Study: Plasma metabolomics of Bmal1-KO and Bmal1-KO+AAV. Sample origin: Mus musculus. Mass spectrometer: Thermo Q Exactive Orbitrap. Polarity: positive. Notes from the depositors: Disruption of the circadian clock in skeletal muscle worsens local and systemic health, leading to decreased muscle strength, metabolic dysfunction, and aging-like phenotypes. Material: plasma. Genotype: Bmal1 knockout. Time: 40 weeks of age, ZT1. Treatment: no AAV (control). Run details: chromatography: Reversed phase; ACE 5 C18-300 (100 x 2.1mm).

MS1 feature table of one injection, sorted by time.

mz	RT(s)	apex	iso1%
92.504	4	8.5e5	-
147.476	4	7.3e5	-
123.964	4	5.1e5	-
91.006	4	5.0e5	-
160.964	4	3.1e5	-
91.009	4	8.7e5	-
77.001	4	7.9e5	-
136.468	4	7.8e5	-
185.982	4	7.8e5	-
86.506	4	7.7e5	-
491.712	4	7.3e5	-
417.748	4	6.3e5	-
102.508	4	6.3e5	-
257.897	4	6.2e5	-
258.896	4	6.0e5	-
101.011	4	6.0e5	-
406.273	4	5.9e5	-
119.025	4	5.9e5	-
250.177	4	5.7e5	-
298.924	4	5.5e5	-
118.028	4	5.4e5	-
78.501	4	4.9e5	-
79.997	4	4.8e5	-
237.660	4	4.6e5	-
147.952	4	4.4e5	-
113.518	4	4.4e5	-
163.965	4	4.3e5	-
171.137	4	4.1e5	-
361.166	4	4.0e5	-
491.215	4	2.6e5	-
96.972	4	2.3e5	-
169.989	4	1.7e5	-
116.529	4	1.7e5	-
129.978	4	1.5e5	-
185.153	4	1.5e5	-
106.520	4	1.5e5	-
107.518	4	7.6e5	-
226.179	4	4.6e5	-
244.190	4	4.5e5	-
786.596	4	4.4e5	30
